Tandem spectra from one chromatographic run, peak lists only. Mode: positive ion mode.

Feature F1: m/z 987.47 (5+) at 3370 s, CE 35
{"productMz": [1243.46,1242.65,1237.18,1236.42,1208.44,1207.62,1206.65,1190.54,1156.31,1114.03,1094.47,1080.46,1076.12,1052.14,1013.56,968.68,967.87,960.96,951.64,946.49,941.81,933.42,932.49,928.40,927.72,912.34,911.33,848.52], "height": [83,59,11,7,9,14,6,11,6,9,6,46,6,6,20,11,32,6,7,9,6,9,100,8,14,8,12,6]}

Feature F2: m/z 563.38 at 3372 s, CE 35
{"productMz": [554.41,546.02,545.18,544.55,543.58,527.03,521.43,519.06,517.00,506.40,505.46,504.08,502.96,498.08,487.34,477.27,475.15,469.21,468.47,449.03,447.61,429.40,400.90,389.27,387.27,371.23,341.25,331.28], "height": [11,26,100,20,29,18,7,16,25,13,39,24,13,9,23,7,40,15,9,25,19,18,14,22,7,11,9,10]}

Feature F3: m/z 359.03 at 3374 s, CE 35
{"productMz": [343.10,341.97,341.01,340.21,338.88,335.85,331.33,326.98,318.01,315.08,313.95,299.14,287.99,285.01,271.05,270.09,269.01,267.91], "height": [4,5,100,17,5,4,3,10,7,9,3,4,4,8,11,23,17,4]}

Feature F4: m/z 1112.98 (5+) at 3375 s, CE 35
{"productMz": [1438.61,1353.80,1343.54,1297.30,1282.24,1277.54,1253.39,1252.56,1225.00,1220.86,1216.18,1201.74,1197.06,1194.60,1193.08,1172.24,1171.42,1094.70,1092.52,1064.28,1053.88,1053.17,1046.88,1045.92,959.12,951.37,932.28,779.69], "height": [32,27,28,24,39,26,35,32,100,27,40,52,29,24,26,41,24,46,31,27,31,42,28,24,53,32,29,25]}

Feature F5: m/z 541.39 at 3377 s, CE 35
{"productMz": [524.09,523.15,522.52,520.96,504.94,503.14,498.22,497.14,496.19,495.01,485.25,483.60,482.33,481.41,468.74,467.20,465.01,447.24,444.88,427.11,399.32,397.44,395.22,349.15,290.52,251.30,233.07,175.18], "height": [38,100,44,39,25,12,16,17,11,33,10,13,22,23,9,18,12,14,9,19,15,9,9,9,10,9,28,23]}

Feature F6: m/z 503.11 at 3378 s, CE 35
{"productMz": [484.91,483.90,483.09,466.95,461.78,459.26,458.26,457.07,444.11,443.30,442.68,415.16,414.53,389.08,366.80,341.12,298.43,281.13,265.01,221.18], "height": [38,5,7,8,3,3,5,5,9,4,4,21,6,4,5,14,9,100,6,10]}

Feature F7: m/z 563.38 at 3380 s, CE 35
{"productMz": [562.98,546.11,545.08,544.16,543.06,527.03,521.32,516.99,506.48,505.40,504.12,503.12,499.10,488.52,487.40,475.03,467.02,449.40,447.48,445.38,429.38,427.13,389.44,387.17,371.29,341.22,331.31,273.05], "height": [8,28,100,10,25,26,11,10,14,45,22,16,12,11,36,30,7,9,18,23,38,17,15,15,20,13,22,9]}

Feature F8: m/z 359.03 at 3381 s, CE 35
{"productMz": [358.77,342.92,340.99,339.16,327.15,318.08,315.25,314.29,301.13,286.85,285.18,271.12,269.99,269.03,268.13], "height": [3,6,100,4,7,3,4,3,3,5,5,6,20,11,9]}

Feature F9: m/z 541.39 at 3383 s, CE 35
{"productMz": [524.09,522.94,521.21,505.99,505.13,503.09,500.36,498.41,497.12,495.01,483.24,482.13,481.21,447.10,427.14,426.16,423.31,411.03,407.05,406.14,395.31,367.29,348.82,290.92,273.13,233.05,232.05,175.01], "height": [23,100,17,8,29,9,5,5,12,17,6,10,10,10,13,7,6,7,5,7,7,6,6,21,8,38,8,23]}

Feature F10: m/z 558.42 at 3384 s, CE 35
{"productMz": [541.23,540.00,538.07,522.12,517.00,514.82,499.98,499.05,498.32,465.22,444.10,348.64,290.81], "height": [100,27,5,6,4,4,3,6,5,4,5,3,6]}

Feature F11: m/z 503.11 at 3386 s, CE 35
{"productMz": [484.99,484.20,482.92,467.28,466.62,457.01,443.22,415.04,389.26,367.17,341.10,298.55,281.15,264.84,221.13], "height": [29,12,6,5,4,3,4,37,5,5,11,7,100,3,5]}

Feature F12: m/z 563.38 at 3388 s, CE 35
{"productMz": [545.92,545.04,544.30,542.94,528.30,526.79,519.20,516.98,506.50,505.37,504.13,503.30,487.45,475.09,449.18,448.51,447.40,445.35,429.21,427.01,389.37,387.33,371.27,341.09,331.22,329.39,313.13,273.16], "height": [28,100,27,23,12,12,19,19,24,92,31,27,71,29,21,16,28,24,80,12,26,29,61,24,44,17,14,31]}

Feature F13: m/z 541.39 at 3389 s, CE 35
{"productMz": [525.06,524.03,523.09,522.46,521.31,504.98,503.00,499.88,496.99,494.93,483.17,481.83,480.70,479.41,465.19,447.33,427.34,426.69,407.02,405.16,395.15,349.10,290.87,251.07,233.18,232.41,175.08,174.30], "height": [11,39,100,28,13,41,10,9,37,38,19,29,12,10,9,14,16,18,15,14,22,27,64,16,89,18,53,11]}

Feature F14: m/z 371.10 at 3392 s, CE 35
{"productMz": [355.14,353.06,335.02,330.15,329.19,312.00,311.05,283.18,282.06,258.78,146.96,128.93], "height": [100,38,6,3,4,4,4,3,5,4,4,4]}

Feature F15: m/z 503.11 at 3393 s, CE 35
{"productMz": [503.33,485.33,484.48,483.06,475.30,466.46,459.20,457.02,445.09,443.96,442.95,415.05,408.92,367.11,340.94,298.96,298.03,281.15,265.18,221.12], "height": [3,12,26,6,6,5,4,3,3,7,4,24,4,3,10,4,4,100,4,8]}

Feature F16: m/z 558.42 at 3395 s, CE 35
{"productMz": [541.24,540.13,511.81,499.02,349.05,290.95,233.18,174.92], "height": [100,27,3,8,7,8,4,3]}

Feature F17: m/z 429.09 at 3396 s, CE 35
{"productMz": [411.11,358.55,357.55,341.02,319.00], "height": [8,7,3,100,6]}

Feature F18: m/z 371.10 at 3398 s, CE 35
{"productMz": [355.15,353.26,352.60,351.11,334.99,329.98,310.82,283.15,282.12,258.60,226.97,147.11,129.00], "height": [100,13,18,4,4,3,3,4,5,4,4,4,5]}

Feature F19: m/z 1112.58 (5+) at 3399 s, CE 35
{"productMz": [1437.63,1429.32,1344.18,1334.56,1297.33,1282.03,1266.64,1258.99,1253.98,1253.20,1251.22,1225.50,1224.53,1202.66,1201.62,1197.22,1196.33,1185.60,1171.95,1167.65,1157.90,1053.72,1052.98,1049.96,959.68,958.72,878.37,758.56], "height": [100,35,72,34,46,88,44,52,53,76,69,77,48,43,72,65,45,35,49,36,42,92,48,47,67,78,36,47]}

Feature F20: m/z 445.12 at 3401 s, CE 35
{"productMz": [429.06,428.44,427.14,426.33,425.06,409.09,406.72,404.01,401.26,385.53,384.87,372.90,340.98], "height": [100,13,35,7,8,9,4,4,4,4,11,4,22]}

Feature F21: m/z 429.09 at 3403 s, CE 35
{"productMz": [411.19,410.29,358.72,341.03,318.83], "height": [9,3,10,100,5]}

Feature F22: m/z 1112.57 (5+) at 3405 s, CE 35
{"productMz": [1438.19,1428.17,1344.15,1321.30,1289.49,1277.69,1253.48,1225.48,1220.48,1216.94,1201.57,1199.39,1196.60,1174.98,1173.38,1171.38,1166.80,1095.28,1093.85,1088.11,1076.22,1068.77,1053.80,1050.19,1009.80,959.60,958.73,836.81], "height": [100,44,30,28,36,49,69,31,31,28,44,36,49,37,49,45,29,33,31,30,39,35,78,29,31,41,38,36]}

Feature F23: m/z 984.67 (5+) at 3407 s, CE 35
{"productMz": [1243.47,1242.81,1197.84,1194.63,1193.53,1176.46,1175.48,1155.75,1125.71,1113.34,1080.11,1077.39,1074.51,1013.70,967.70,965.96,951.53,945.71,942.51,934.12,932.33,929.06,928.32,911.62,910.74,875.84,874.04,841.64], "height": [27,89,8,9,17,9,12,12,7,18,33,8,7,40,23,18,7,11,8,8,100,7,32,17,9,12,7,9]}

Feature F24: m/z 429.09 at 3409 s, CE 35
{"productMz": [411.06,410.25,358.64,341.13,319.01], "height": [8,5,9,100,6]}

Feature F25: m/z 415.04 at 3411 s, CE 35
{"productMz": [398.88,397.08,396.27,379.14,344.69,326.97,321.11], "height": [4,13,9,3,12,100,3]}

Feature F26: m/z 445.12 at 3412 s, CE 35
{"productMz": [429.05,427.34,426.48,409.07,386.11,385.14,358.46,341.00], "height": [100,21,12,6,4,8,3,27]}

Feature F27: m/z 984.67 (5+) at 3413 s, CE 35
{"productMz": [1243.18,1242.43,1237.04,1197.61,1194.58,1177.68,1175.89,1142.38,1113.77,1113.01,1080.36,1076.56,1034.05,1016.46,1014.08,1008.11,967.99,957.57,952.38,938.95,933.35,932.49,928.29,911.72,910.81,871.03,841.17,539.05], "height": [94,31,9,9,9,9,10,8,12,12,34,8,9,7,8,7,15,8,11,9,9,100,9,7,10,7,12,10]}

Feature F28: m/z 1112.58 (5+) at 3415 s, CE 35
{"productMz": [1475.10,1438.07,1428.93,1335.58,1332.75,1316.63,1282.12,1253.21,1245.53,1225.46,1224.66,1202.86,1201.60,1196.94,1196.11,1193.53,1171.55,1167.61,1166.84,1139.17,1129.95,1094.76,1074.99,1053.89,1049.82,1045.54,998.95,878.76], "height": [26,39,28,27,36,27,59,31,33,100,35,29,57,42,47,27,67,34,26,34,27,34,27,26,27,25,27,24]}

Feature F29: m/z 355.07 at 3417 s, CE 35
{"productMz": [339.16,337.11,284.91,267.02], "height": [4,4,16,100]}

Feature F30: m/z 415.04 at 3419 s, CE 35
{"productMz": [399.13,397.05,396.19,344.78,327.06], "height": [3,13,8,9,100]}

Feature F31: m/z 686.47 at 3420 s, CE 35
{"productMz": [668.34,667.37,666.19,662.38,658.03,651.05,650.06,642.10,639.91,627.98,626.90,625.94,622.61,613.07,572.12,551.00,550.08,511.14,501.07,483.63,431.03], "height": [100,3,11,4,3,4,7,3,7,4,15,4,3,4,10,4,4,6,3,3,3]}

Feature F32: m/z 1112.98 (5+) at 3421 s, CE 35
{"productMz": [1437.50,1343.79,1335.31,1331.98,1329.69,1296.76,1291.61,1282.58,1281.85,1262.59,1253.15,1227.35,1225.89,1225.06,1220.96,1202.01,1197.08,1196.34,1171.63,1170.74,1167.67,1094.52,1077.28,1046.17,998.37,959.06,953.23,758.53], "height": [40,100,30,30,28,35,28,32,26,36,70,28,32,85,38,46,42,29,39,27,46,25,32,32,28,56,27,29]}

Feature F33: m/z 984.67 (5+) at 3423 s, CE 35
{"productMz": [1243.64,1242.76,1237.51,1236.62,1198.25,1194.44,1193.61,1176.82,1175.67,1156.22,1113.89,1080.85,1080.18,1074.03,1052.29,1051.16,1014.37,1013.60,968.32,967.58,964.92,957.34,946.21,933.61,932.59,928.68,927.81,911.34], "height": [30,47,6,7,11,7,13,8,11,6,14,17,32,7,9,9,9,14,16,22,6,8,10,6,100,7,22,14]}

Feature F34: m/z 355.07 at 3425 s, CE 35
{"productMz": [339.14,337.10,284.98,267.04], "height": [4,3,10,100]}

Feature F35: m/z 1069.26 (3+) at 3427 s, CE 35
{"productMz": [1432.91,1375.97,1375.01,1335.14,1310.65,1261.11,1231.93,1211.28,1210.47,1184.10,1158.83,1154.72,1154.01,1118.90,1111.36,1110.43,1074.80,1051.11,1022.67,993.48,987.61,969.49,937.40,936.44,900.54,886.14,882.42,607.49], "height": [11,7,10,7,24,86,7,13,16,7,16,16,100,22,6,55,8,11,6,17,8,11,14,10,18,15,15,8]}

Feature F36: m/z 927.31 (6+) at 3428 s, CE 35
{"productMz": [1410.34,1201.65,1196.67,1192.24,1179.65,1176.44,1157.89,1144.16,1138.89,1110.43,1072.72,1008.95,1001.37,996.93,972.86,968.37,957.63,944.02,913.22,904.72,900.23,896.82,882.06,858.45,854.14,779.97,758.46,379.90], "height": [25,100,63,26,75,26,56,24,28,31,35,25,36,24,58,26,48,40,33,23,23,40,35,40,40,25,44,25]}

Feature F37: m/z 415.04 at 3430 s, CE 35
{"productMz": [399.12,397.07,396.08,355.37,344.91,344.28,326.99,300.88], "height": [5,16,6,3,10,4,100,3]}

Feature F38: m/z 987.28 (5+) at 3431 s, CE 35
{"productMz": [1242.91,1242.14,1237.16,1208.49,1207.51,1191.56,1190.57,1181.05,1148.12,1124.56,1107.70,1080.20,1068.86,1051.29,1038.47,1013.60,994.68,969.03,967.95,960.48,946.57,932.51,928.46,927.81,912.23,911.14,848.00,595.91], "height": [100,7,20,8,18,8,10,7,7,6,9,10,6,11,9,13,14,23,29,6,6,95,7,47,7,20,7,10]}

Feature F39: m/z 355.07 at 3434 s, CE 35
{"productMz": [339.12,284.91,267.02], "height": [3,14,100]}

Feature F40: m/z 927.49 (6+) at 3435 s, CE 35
{"productMz": [1201.72,1200.88,1197.17,1182.01,1179.27,1157.94,1138.77,1129.88,1110.91,1104.80,1072.38,1062.06,996.61,992.58,991.59,989.76,972.69,968.86,944.01,915.48,909.09,903.82,882.73,873.24,813.09,780.38,762.17,758.46], "height": [31,40,55,49,39,83,48,31,29,36,30,30,32,29,64,42,72,34,29,35,74,93,33,32,30,68,39,100]}

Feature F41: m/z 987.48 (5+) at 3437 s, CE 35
{"productMz": [1500.19,1492.13,1347.75,1243.49,1242.68,1237.00,1207.50,1191.66,1181.38,1156.01,1124.98,1113.25,1080.71,1080.02,1074.49,1024.25,1014.23,968.94,967.97,960.67,932.99,932.27,930.62,928.03,911.57,910.75,895.70,848.09], "height": [6,5,8,37,100,15,15,8,8,11,9,11,31,21,7,9,6,26,17,8,14,41,9,22,13,6,6,14]}

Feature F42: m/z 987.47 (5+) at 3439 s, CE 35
{"productMz": [1434.71,1243.30,1242.63,1236.77,1190.66,1189.50,1180.87,1156.50,1142.96,1113.40,1080.22,1076.44,1074.42,1068.40,1051.18,1037.86,1013.60,994.97,968.61,967.77,965.47,960.40,939.28,932.52,928.71,927.82,902.21,899.11], "height": [10,29,100,10,10,8,8,8,8,20,45,8,15,10,15,15,9,8,13,35,13,12,10,32,8,32,10,12]}

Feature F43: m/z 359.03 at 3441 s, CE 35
{"productMz": [343.10,342.11,341.01,330.13,327.12,317.99,287.58,271.07,270.00,269.00], "height": [6,6,100,3,14,4,3,11,17,13]}

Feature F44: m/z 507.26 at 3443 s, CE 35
{"productMz": [507.01,490.28,489.15,488.22,486.97,471.20,469.14,466.61,464.24,463.27,461.63,460.85,456.74,451.19,450.19,447.94,447.09,422.07,413.24,409.34,395.02,393.10,371.37,370.74,366.45,284.97,283.06,255.16], "height": [10,6,100,12,13,9,6,7,7,9,6,14,9,87,32,19,15,6,13,6,9,29,12,15,6,14,7,73]}

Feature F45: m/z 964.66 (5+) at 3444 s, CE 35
{"productMz": [1426.46,1303.11,1241.53,1209.35,1204.80,1203.87,1172.25,1152.88,1151.99,1148.31,1147.31,1144.30,1129.24,1126.90,1114.48,1096.44,1076.57,1075.25,1015.58,947.05,944.78,942.73,935.64,932.63,918.09,904.87,903.63,900.27], "height": [15,14,19,24,94,100,22,23,39,41,19,17,13,12,24,12,12,18,19,37,16,26,25,15,13,17,50,15]}

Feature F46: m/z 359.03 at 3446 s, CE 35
{"productMz": [358.80,344.68,343.19,342.09,340.99,339.13,338.17,330.36,326.90,323.38,317.03,302.42,287.04,271.01,269.99,268.98,267.92], "height": [4,4,5,6,100,6,3,3,11,3,4,3,3,8,25,15,5]}

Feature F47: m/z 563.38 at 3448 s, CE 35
{"productMz": [546.08,545.08,544.40,543.16,526.94,524.90,506.48,505.34,504.24,488.42,487.31,475.01,466.59,463.26,448.96,447.20,435.26,430.62,429.33,401.00,389.34,387.22,371.34,341.15,331.24,329.24,273.22,213.18], "height": [18,100,14,22,21,11,38,91,29,26,60,32,12,12,32,13,12,11,35,24,13,26,15,16,22,14,11,14]}

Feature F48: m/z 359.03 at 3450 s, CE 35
{"productMz": [343.04,342.12,341.06,340.39,338.62,331.23,330.25,326.87,323.08,314.68,298.97,297.07,271.03,269.98,268.97,268.01], "height": [4,7,100,14,4,3,4,12,5,5,5,4,9,19,18,8]}

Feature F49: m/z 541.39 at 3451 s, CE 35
{"productMz": [531.77,524.01,523.04,522.36,521.21,508.78,505.17,504.34,503.15,499.88,499.09,497.77,496.86,488.07,483.27,482.07,477.14,447.20,426.90,420.56,405.06,395.36,349.08,291.03,290.26,287.10,232.99,174.97], "height": [14,41,100,22,22,9,26,14,13,15,10,16,23,12,25,29,13,12,16,10,16,18,23,27,10,10,53,49]}

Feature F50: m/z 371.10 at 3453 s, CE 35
{"productMz": [355.13,353.26,352.52,310.73,283.11,282.09,258.80,227.01,147.11,128.99], "height": [100,15,9,5,3,6,4,9,3,4]}

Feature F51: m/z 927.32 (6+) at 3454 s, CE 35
{"productMz": [1296.88,1201.97,1201.28,1196.99,1182.09,1180.04,1179.35,1175.35,1157.87,1144.73,1138.57,1129.42,1072.66,989.97,972.54,968.42,944.03,912.31,911.38,909.77,903.97,900.33,882.30,875.93,853.98,836.73,780.14,758.38], "height": [28,23,100,46,24,30,24,23,83,48,43,43,24,26,33,45,25,21,23,29,45,28,38,23,21,28,36,38]}

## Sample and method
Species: Homo sapiens
Acquired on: Thermo LTQ XL
Method: gel loaded with 2ug_Protein
Fraction: gel slice A
Treatment: exercise on treadmill
Material: sweat
Sample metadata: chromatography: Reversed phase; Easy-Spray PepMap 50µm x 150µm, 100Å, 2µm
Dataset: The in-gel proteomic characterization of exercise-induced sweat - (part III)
